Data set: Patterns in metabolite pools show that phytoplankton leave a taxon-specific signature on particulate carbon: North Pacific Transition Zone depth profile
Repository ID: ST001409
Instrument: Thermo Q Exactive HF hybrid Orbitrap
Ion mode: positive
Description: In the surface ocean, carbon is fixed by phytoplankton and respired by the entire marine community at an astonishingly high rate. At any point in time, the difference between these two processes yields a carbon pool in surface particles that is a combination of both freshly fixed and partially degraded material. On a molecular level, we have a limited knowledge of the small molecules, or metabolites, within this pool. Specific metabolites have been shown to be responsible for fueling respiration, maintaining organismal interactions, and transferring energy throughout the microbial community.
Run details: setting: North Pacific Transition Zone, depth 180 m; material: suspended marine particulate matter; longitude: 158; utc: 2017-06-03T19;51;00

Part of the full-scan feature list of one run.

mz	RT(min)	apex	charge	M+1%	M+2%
181.014	17.53	4.1e4	-	-	-
451.994	17.53	3.4e4	-	-	-
139.988	17.58	7.9e4	-	-	-
428.276	17.58	6.4e4	-	-	-
178.098	17.59	2.4e4	-	-	-
178.986	17.61	8.4e4	-	-	-
442.770	17.69	3.1e4	-	-	-
101.060	17.69	2.6e4	-	-	-
432.859	17.71	4.7e4	-	-	-
334.002	17.71	4.5e4	-	-	-
294.010	17.71	3.4e4	-	-	-
384.795	17.71	2.8e4	-	-	-
269.035	17.72	1.2e5	-	-	-
341.104	17.72	1.1e5	-	-	-
264.846	17.72	3.6e4	-	-	-
153.091	17.72	3.5e4	-	-	-
427.904	17.72	2.5e4	-	-	-
162.907	17.74	2.6e4	-	-	-
437.815	17.77	4.5e4	-	-	-
282.933	17.77	2.7e4	-	-	-
357.098	17.80	7.3e4	-	-	-
176.122	17.83	1.1e5	-	-	-
130.098	17.83	4.6e4	-	-	-
188.948	17.85	3.2e4	-	-	-
373.093	17.85	2.7e4	-	-	-
176.116	17.85	2.6e4	-	-	-
141.983	17.88	3.3e4	-	-	-
193.002	17.90	7.0e4	-	-	-
295.068	17.90	4.6e4	-	-	-
158.092	17.90	3.0e4	-	-	-
197.101	17.91	3.4e4	-	-	-
463.004	17.93	2.5e4	-	-	-
218.975	17.94	1.2e5	-	-	-
164.971	17.94	4.0e4	-	-	-
180.982	17.94	3.4e4	-	-	-
132.066	17.94	2.6e4	-	-	-
181.997	17.94	2.5e4	-	-	-
213.094	17.96	5.9e4	-	-	-
200.968	17.96	4.4e4	-	-	-
158.913	17.96	4.2e4	-	-	-
587.908	17.96	3.2e4	-	-	-
150.066	17.96	2.4e4	-	-	-
502.787	17.96	2.4e4	-	-	-
214.984	17.97	3.9e4	-	-	-
186.953	17.99	7.3e4	-	-	-
317.924	17.99	3.9e4	-	-	-
297.898	18.00	9.7e4	-	-	-
194.997	18.00	3.2e4	-	-	-
144.934	18.05	3.1e4	-	-	-
354.940	18.07	3.3e4	-	-	-
467.959	18.11	4.8e4	-	-	-
537.796	18.13	2.6e4	-	-	-
404.819	18.19	3.6e4	-	-	-
444.867	18.22	2.6e4	-	-	-
157.097	18.26	2.6e4	-	-	-
264.884	18.29	3.6e4	-	-	-
158.986	18.33	6.4e4	-	-	-
145.097	18.33	2.6e4	-	-	-
101.108	18.33	2.5e4	-	-	-
115.087	18.33	2.4e4	-	-	-
181.108	18.35	2.8e4	-	-	-
239.001	18.38	2.4e4	-	-	-
273.148	18.40	8.0e4	-	-	-
389.036	18.40	5.2e4	-	-	-
150.091	18.41	2.5e4	-	-	-
257.153	18.43	1.3e5	-	-	-
398.801	18.44	3.3e4	-	-	-
360.906	18.46	7.0e4	-	-	-
439.829	18.46	4.1e4	-	-	-
420.784	18.46	3.3e4	-	-	-
151.050	18.47	2.9e4	-	-	-
150.113	18.47	2.4e4	-	-	-
261.005	18.52	2.5e4	-	-	-
489.941	18.54	2.7e4	-	-	-
258.967	18.54	2.4e4	-	-	-
260.983	18.57	2.9e4	-	-	-
319.880	18.58	9.0e4	-	-	-
73.077	18.63	2.4e4	-	-	-
341.861	18.65	7.5e4	-	-	-
284.870	18.66	1.0e5	-	-	-
391.973	18.72	3.6e4	-	-	-
198.896	18.72	2.9e4	-	-	-
315.959	18.72	2.9e4	-	-	-
340.827	18.76	4.5e4	-	-	-
183.102	18.76	2.7e4	-	-	-
219.899	18.77	6.3e4	-	-	-
281.983	18.77	5.2e4	-	-	-
305.894	18.77	2.7e4	-	-	-
339.870	18.82	3.8e4	-	-	-
238.889	18.83	1.1e5	-	-	-
180.894	18.83	5.3e4	-	-	-
166.916	18.83	2.4e4	-	-	-
136.062	18.85	2.7e4	-	-	-
340.904	18.85	2.6e4	-	-	-
204.913	18.87	1.2e5	-	-	-
369.991	18.87	4.6e4	-	-	-
376.008	18.87	4.4e4	-	-	-
235.081	18.93	5.8e4	-	-	-
304.860	18.95	8.4e4	-	-	-
344.853	18.96	2.8e4	-	-	-
214.100	18.99	7.4e4	-	-	-
198.011	19.03	2.7e4	-	-	-
149.014	19.06	7.7e4	-	-	-
339.264	19.06	2.5e4	-	-	-
322.848	19.07	3.3e4	-	-	-
221.898	19.23	6.3e4	-	-	-
313.996	19.23	4.5e4	-	-	-
84.045	19.25	2.5e4	-	-	-
151.012	19.28	3.4e4	-	-	-
91.095	19.30	2.7e4	-	-	-
444.867	19.33	3.1e4	-	-	-
236.916	19.34	6.5e4	-	-	-
442.869	19.34	3.8e4	-	-	-
122.007	19.34	2.5e4	-	-	-
169.097	19.34	2.5e4	-	-	-
199.169	19.34	2.5e4	-	-	-
130.123	19.34	2.5e4	-	-	-
383.400	19.34	2.4e4	-	-	-
473.976	19.38	2.8e4	-	-	-
325.897	19.39	6.7e4	-	-	-
382.888	19.39	4.9e4	-	-	-
323.941	19.39	4.0e4	-	-	-
347.879	19.41	2.9e4	-	-	-
307.946	19.42	3.2e4	-	-	-
404.819	19.42	2.5e4	-	-	-
306.852	19.44	9.1e4	-	-	-
274.960	19.44	8.1e4	-	-	-
279.915	19.44	6.8e4	-	-	-
360.906	19.44	6.7e4	-	-	-
328.834	19.44	3.1e4	-	-	-
363.844	19.44	2.4e4	-	-	-
335.978	19.54	2.8e4	-	-	-
213.094	19.58	4.9e4	-	-	-
259.148	19.60	3.7e4	-	-	-
210.930	19.60	2.5e4	-	-	-
291.069	19.74	1.0e5	-	-	-
213.094	19.74	3.9e4	-	-	-
84.045	19.76	2.7e4	-	-	-
213.094	19.90	4.1e4	-	-	-
139.999	19.90	2.9e4	-	-	-
84.045	19.92	2.7e4	-	-	-
181.048	20.09	3.8e4	-	-	-
84.045	20.09	2.7e4	-	-	-
194.887	20.10	3.8e4	-	-	-
337.899	20.10	3.6e4	-	-	-
177.976	20.10	3.4e4	-	-	-
222.950	20.15	2.6e4	-	-	-
213.094	20.29	3.7e4	-	-	-
63.058	20.53	2.8e4	-	-	-
256.264	20.56	2.7e4	-	-	-
294.952	20.57	3.8e4	-	-	-
171.959	20.60	6.5e4	-	-	-
303.903	20.60	5.1e4	-	-	-
236.073	20.60	4.2e4	-	-	-
213.094	20.60	4.0e4	-	-	-
60.064	20.60	3.1e4	-	-	-
71.061	20.60	2.6e4	-	-	-
208.934	20.64	6.0e4	-	-	-
194.997	20.64	2.6e4	-	-	-
371.890	20.65	2.6e4	-	-	-
116.119	20.65	2.4e4	-	-	-
141.091	20.68	2.6e4	-	-	-
166.975	20.70	5.5e4	-	-	-
151.112	20.70	3.1e4	-	-	-
384.221	20.70	2.5e4	-	-	-
290.035	20.71	1.3e5	-	-	-
181.026	20.71	3.6e4	-	-	-
306.953	20.75	3.1e4	-	-	-
304.937	20.84	1.2e5	-	-	-
324.846	20.85	4.4e4	-	-	-
340.041	20.90	3.3e4	-	-	-
256.059	20.92	8.1e4	-	-	-
94.113	20.92	2.7e4	-	-	-
218.984	20.93	4.1e4	-	-	-
214.100	20.98	5.8e4	-	-	-
205.971	20.98	3.3e4	-	-	-
305.919	21.01	2.9e4	-	-	-
212.986	21.09	8.8e4	-	-	-
356.006	21.11	1.1e5	-	-	-
212.033	21.11	9.4e4	-	-	-
120.973	21.11	2.8e4	-	-	-
159.044	21.12	3.2e4	-	-	-
104.082	21.14	5.8e4	-	-	-
85.051	21.15	5.3e4	-	-	-
96.958	21.17	1.3e5	-	-	-
274.936	21.17	2.6e4	-	-	-
157.029	21.18	6.7e4	-	-	-
344.956	21.18	2.6e4	-	-	-
166.086	21.20	2.5e4	-	-	-
211.952	21.21	5.6e4	-	-	-
236.897	21.23	9.7e4	-	-	-
143.011	21.23	5.3e4	-	-	-
119.069	21.23	3.2e4	-	-	-
214.100	21.25	6.6e4	-	-	-
230.917	21.25	6.0e4	-	-	-
302.869	21.25	5.4e4	-	-	-
277.924	21.25	5.0e4	-	-	-
154.990	21.25	2.8e4	-	-	-
122.007	21.25	2.6e4	-	-	-
217.950	21.26	5.4e4	-	-	-
208.039	21.26	2.8e4	-	-	-
86.909	21.28	3.7e4	-	-	-
113.060	21.28	2.8e4	-	-	-
170.925	21.28	2.5e4	-	-	-
239.932	21.31	5.5e4	-	-	-
368.841	21.31	3.6e4	-	-	-
142.948	21.32	8.5e4	-	-	-
141.051	21.32	3.3e4	-	-	-
343.896	21.36	6.2e4	-	-	-
213.094	21.39	3.9e4	-	-	-
186.944	21.40	4.2e4	-	-	-
395.999	21.42	5.1e4	-	-	-
342.862	21.42	3.0e4	-	-	-
187.127	21.42	2.5e4	-	-	-
84.912	21.45	8.8e4	-	-	-
238.898	21.45	4.8e4	-	-	-
260.880	21.45	3.3e4	-	-	-
130.123	21.48	2.6e4	-	-	-
178.903	21.50	5.0e4	-	-	-
219.930	21.51	3.0e4	-	-	-
186.912	21.56	6.0e4	-	-	-
252.025	21.56	3.8e4	-	-	-
434.812	21.59	3.8e4	-	-	-
220.887	21.61	4.6e4	-	-	-
218.896	21.64	1.4e5	-	-	-
164.930	21.64	1.1e5	-	-	-
326.852	21.64	3.6e4	-	-	-
292.908	21.64	2.5e4	-	-	-
284.867	21.65	1.0e5	-	-	-
474.805	21.65	3.0e4	-	-	-
270.885	21.67	5.8e4	-	-	-
286.859	21.67	3.3e4	-	-	-
418.846	21.67	3.2e4	-	-	-
402.016	21.67	2.7e4	-	-	-
226.937	21.67	2.5e4	-	-	-
160.901	21.68	6.7e4	-	-	-
456.803	21.68	2.9e4	-	-	-
324.860	21.70	6.3e4	-	-	-
250.051	21.72	9.8e4	-	-	-
266.866	21.72	3.1e4	-	-	-
120.982	21.72	2.5e4	-	-	-
310.877	21.75	4.1e4	-	-	-
562.768	21.81	2.6e4	-	-	-
123.117	21.83	2.8e4	-	-	-
306.858	21.83	2.8e4	-	-	-
502.838	21.86	2.8e4	-	-	-
121.966	21.89	7.8e4	-	-	-
721.811	21.89	3.2e4	-	-	-
418.857	21.89	2.4e4	-	-	-
123.965	21.90	3.6e4	-	-	-
637.828	21.90	2.9e4	-	-	-
774.791	21.90	2.8e4	-	-	-
187.999	21.90	2.7e4	-	-	-
169.086	21.90	2.6e4	-	-	-
690.809	21.92	3.0e4	-	-	-
480.856	21.93	3.1e4	-	-	-
152.948	21.93	2.7e4	-	-	-
679.820	21.95	3.3e4	-	-	-
